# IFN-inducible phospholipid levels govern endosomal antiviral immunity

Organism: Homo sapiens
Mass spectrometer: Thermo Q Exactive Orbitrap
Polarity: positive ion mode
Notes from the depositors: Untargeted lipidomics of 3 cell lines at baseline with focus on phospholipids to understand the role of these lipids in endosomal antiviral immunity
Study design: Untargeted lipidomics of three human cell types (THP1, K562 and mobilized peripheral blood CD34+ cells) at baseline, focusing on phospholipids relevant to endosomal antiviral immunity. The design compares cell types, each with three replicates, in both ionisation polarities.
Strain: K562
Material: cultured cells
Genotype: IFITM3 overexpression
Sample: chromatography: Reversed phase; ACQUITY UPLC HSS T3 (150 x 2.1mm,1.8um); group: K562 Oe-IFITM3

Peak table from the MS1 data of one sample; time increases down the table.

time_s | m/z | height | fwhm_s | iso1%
794 | 183.1933 | 1.1e4 | 12 | -
794 | 126.0912 | 1.0e4 | 3 | -
794 | 600.5184 | 7.2e3 | 21 | -
794 | 655.3805 | 7.9e3 | 7 | -
796 | 155.1489 | 5.1e4 | 24 | -
796 | 169.1639 | 1.9e4 | 12 | -
796 | 183.1788 | 1.2e4 | 7 | -
796 | 398.9228 | 8.0e3 | 11 | -
796 | 227.2004 | 7.9e3 | 7 | -
796 | 680.4826 | 6.8e3 | 9 | -
797 | 155.2089 | 1.7e4 | 10 | -
797 | 768.5350 | 6.1e3 | 9 | -
798 | 429.2890 | 2.2e4 | 22 | -
798 | 492.1742 | 2.2e4 | 16 | -
798 | 225.2324 | 8.4e3 | 14 | -
798 | 714.5855 | 7.5e3 | 18 | -
798 | 372.3186 | 7.1e3 | 7 | -
799 | 126.0915 | 1.4e4 | 7 | -
799 | 898.6064 | 9.5e3 | 69 | -
799 | 276.2532 | 9.4e3 | 29 | -
799 | 349.2149 | 6.9e3 | 6 | -
800 | 183.1943 | 1.2e4 | 11 | -
800 | 415.2731 | 8.8e3 | 14 | -
800 | 164.1434 | 6.2e3 | 17 | -
801 | 277.0964 | 8.0e4 | 8 | -
801 | 265.0865 | 6.4e4 | 41 | -
801 | 155.0873 | 4.9e4 | 45 | -
801 | 238.0676 | 2.7e4 | 29 | -
801 | 398.1446 | 2.4e4 | 7 | -
801 | 519.1934 | 2.0e4 | 12 | -
801 | 483.1223 | 1.7e4 | 7 | -
801 | 495.1313 | 1.3e4 | 9 | -
803 | 144.0379 | 7.2e4 | 10 | -
803 | 456.1030 | 1.2e4 | 10 | -
803 | 266.1728 | 1.2e4 | 7 | -
803 | 350.0638 | 1.1e4 | 7 | -
803 | 267.9661 | 9.4e3 | 38 | -
803 | 445.2330 | 3.1e4 | 5 | -
803 | 339.1778 | 2.6e4 | 4 | -
803 | 229.0159 | 2.2e4 | 4 | -
803 | 175.0719 | 1.7e4 | 11 | -
803 | 367.2091 | 1.6e4 | 4 | -
803 | 306.0342 | 1.5e4 | 8 | -
804 | 181.1699 | 5.5e4 | 558 | -
804 | 306.2037 | 5.4e4 | 8 | -
804 | 210.1349 | 4.9e4 | 5 | -
804 | 237.0267 | 4.8e4 | 7 | -
804 | 272.2583 | 2.1e4 | 5 | -
804 | 304.0374 | 2.1e4 | 10 | -
804 | 286.1390 | 2.1e4 | 5 | -
804 | 363.2307 | 1.8e4 | 7 | -
804 | 241.0249 | 1.6e4 | 4 | -
805 | 343.2954 | 6.7e4 | 4 | -
805 | 197.0533 | 5.6e4 | 5 | -
805 | 258.0635 | 5.4e4 | 6 | -
805 | 290.2690 | 5.0e4 | 5 | -
805 | 258.2792 | 4.6e4 | 20 | -
805 | 289.9316 | 3.7e4 | 7 | -
805 | 264.1570 | 3.4e4 | 6 | -
805 | 328.1856 | 3.0e4 | 10 | -
805 | 240.2325 | 2.9e4 | 5 | -
805 | 371.3267 | 2.4e4 | 3 | -
806 | 191.0098 | 9.7e4 | 6 | -
806 | 297.0644 | 9.1e4 | 4 | -
806 | 162.0004 | 9.0e4 | 4 | -
806 | 301.2848 | 7.8e4 | 10 | -
806 | 270.0577 | 7.4e4 | 5 | -
806 | 305.0591 | 7.2e4 | 5 | -
806 | 273.0566 | 7.1e4 | 4 | -
806 | 157.1335 | 7.1e4 | 5 | -
806 | 232.1446 | 6.9e4 | 5 | -
806 | 129.1024 | 6.7e4 | 5 | -
806 | 354.1205 | 6.6e4 | 5 | -
806 | 126.9854 | 6.4e4 | 4 | -
806 | 275.0536 | 5.9e4 | 5 | -
806 | 212.0046 | 5.3e4 | 7 | -
806 | 430.2708 | 5.0e4 | 5 | -
806 | 251.0343 | 4.7e4 | 5 | -
806 | 360.3620 | 4.4e4 | 6 | -
806 | 277.0521 | 4.3e4 | 3 | -
806 | 164.0160 | 4.2e4 | 4 | -
806 | 361.3784 | 3.8e4 | 7 | -
806 | 269.0583 | 3.2e4 | 5 | -
806 | 137.0961 | 3.1e4 | 330 | -
806 | 166.0204 | 3.1e4 | 5 | -
806 | 329.3159 | 2.8e4 | 7 | -
806 | 274.0970 | 2.7e4 | 3 | -
806 | 242.0229 | 2.4e4 | 3 | -
806 | 163.1329 | 2.0e4 | 15 | -
806 | 393.2522 | 9.5e4 | 3 | -
806 | 326.3779 | 9.4e4 | 6 | 28
806 | 222.0213 | 9.0e4 | 4 | -
806 | 180.9949 | 8.8e4 | 4 | -
806 | 243.0803 | 8.5e4 | 3 | -
806 | 237.0471 | 8.4e4 | 5 | -
806 | 159.0094 | 8.2e4 | 4 | -
806 | 271.9728 | 7.5e4 | 5 | -
806 | 182.0247 | 7.1e4 | 4 | -
806 | 272.1016 | 7.1e4 | 5 | -
806 | 285.0823 | 7.0e4 | 4 | -
806 | 277.0914 | 6.9e4 | 4 | -
806 | 180.0109 | 6.8e4 | 4 | -
806 | 243.9863 | 6.7e4 | 4 | -
806 | 214.0595 | 6.5e4 | 5 | -
806 | 290.1252 | 6.3e4 | 4 | -
806 | 262.9977 | 6.3e4 | 3 | -
806 | 275.1143 | 6.3e4 | 5 | -
806 | 291.1235 | 6.1e4 | 5 | -
806 | 277.1192 | 6.0e4 | 4 | -
806 | 279.0866 | 5.7e4 | 5 | -
806 | 279.0993 | 5.7e4 | 4 | -
806 | 182.9918 | 5.6e4 | 3 | -
806 | 135.0029 | 5.5e4 | 7 | -
806 | 215.0466 | 5.4e4 | 4 | -
806 | 163.9972 | 5.4e4 | 4 | -
806 | 216.0446 | 5.1e4 | 3 | -
806 | 172.9756 | 5.0e4 | 5 | -
806 | 161.9831 | 4.8e4 | 4 | -
806 | 158.0020 | 4.7e4 | 4 | -
806 | 488.3240 | 4.7e4 | 5 | -
806 | 258.9995 | 4.5e4 | 3 | -
806 | 287.0808 | 4.5e4 | 3 | -
806 | 158.0222 | 4.5e4 | 4 | -
806 | 199.2168 | 4.4e4 | 3 | -
806 | 143.1179 | 4.3e4 | 5 | -
806 | 262.0447 | 4.2e4 | 3 | -
806 | 206.9696 | 4.0e4 | 10 | -
806 | 218.0236 | 3.9e4 | 5 | -
806 | 190.1590 | 3.9e4 | 7 | -
806 | 298.3469 | 3.9e4 | 5 | -
806 | 182.0078 | 3.7e4 | 4 | -
806 | 291.1897 | 3.6e4 | 8 | -
806 | 166.9791 | 3.6e4 | 3 | -
806 | 286.9567 | 3.5e4 | 4 | -
806 | 176.1434 | 3.4e4 | 5 | -
806 | 184.9906 | 3.4e4 | 4 | -
806 | 165.0128 | 3.3e4 | 4 | -
806 | 332.1337 | 3.2e4 | 4 | -
806 | 176.0455 | 3.1e4 | 3 | -
806 | 165.9962 | 3.1e4 | 3 | -
806 | 178.0400 | 3.1e4 | 4 | -
806 | 412.3206 | 3.1e4 | 3 | -
806 | 231.0860 | 3.0e4 | 4 | -
806 | 172.9798 | 3.0e4 | 4 | -
806 | 270.9566 | 3.0e4 | 10 | -
806 | 156.1132 | 2.9e4 | 5 | -
806 | 192.0668 | 2.6e4 | 4 | -
806 | 333.3473 | 2.6e4 | 15 | -
806 | 375.3941 | 2.4e4 | 8 | -
808 | 441.2603 | 9.4e4 | 3 | -
808 | 254.9825 | 9.1e4 | 6 | -
808 | 159.0328 | 8.8e4 | 5 | -
808 | 183.0099 | 8.4e4 | 7 | -
808 | 165.9653 | 7.9e4 | 5 | -
808 | 227.0014 | 7.2e4 | 6 | -
808 | 291.1071 | 7.2e4 | 4 | -
808 | 244.0333 | 6.9e4 | 6 | -
808 | 162.1277 | 6.2e4 | 6 | -
808 | 290.9434 | 6.1e4 | 3 | -
808 | 224.0008 | 6.0e4 | 7 | -
808 | 243.0565 | 5.7e4 | 5 | -
808 | 246.0325 | 5.2e4 | 5 | -
808 | 408.2503 | 5.0e4 | 3 | -
808 | 167.9641 | 4.9e4 | 5 | -
808 | 244.9539 | 4.9e4 | 7 | -
808 | 180.0452 | 4.4e4 | 6 | -
808 | 245.0539 | 4.0e4 | 4 | -
808 | 269.2471 | 4.0e4 | 6 | -
808 | 148.1120 | 3.5e4 | 15 | -
808 | 347.9589 | 3.4e4 | 3 | -
808 | 252.0579 | 3.2e4 | 5 | -
808 | 181.9787 | 3.1e4 | 4 | -
808 | 252.0648 | 2.8e4 | 5 | -
808 | 418.9894 | 2.8e4 | 5 | -
808 | 284.9932 | 2.6e4 | 3 | -
808 | 265.9557 | 2.2e4 | 4 | -
808 | 264.2666 | 2.0e4 | 8 | -
808 | 197.0220 | 8.4e4 | 5 | -
808 | 260.1532 | 8.0e4 | 5 | -
808 | 222.0050 | 7.3e4 | 5 | -
808 | 288.9447 | 7.2e4 | 5 | -
808 | 260.0063 | 6.8e4 | 3 | -
808 | 155.9953 | 6.6e4 | 7 | -
808 | 180.9785 | 6.5e4 | 5 | -
808 | 143.9809 | 5.9e4 | 7 | -
808 | 277.1687 | 5.0e4 | 5 | -
808 | 176.9831 | 4.9e4 | 5 | -
808 | 258.1378 | 4.7e4 | 5 | -
808 | 279.1843 | 4.4e4 | 5 | -
808 | 260.0808 | 3.8e4 | 5 | -
808 | 279.1111 | 3.8e4 | 5 | -
808 | 433.0042 | 3.7e4 | 5 | -
808 | 160.0066 | 3.6e4 | 5 | -
808 | 351.0014 | 3.4e4 | 5 | -
808 | 178.0032 | 3.1e4 | 5 | -
808 | 299.0089 | 3.0e4 | 3 | -
808 | 241.1225 | 2.5e4 | 4 | -
808 | 360.1498 | 2.5e4 | 7 | -
808 | 220.0026 | 2.4e4 | 4 | -
808 | 163.0118 | 2.3e4 | 6 | -
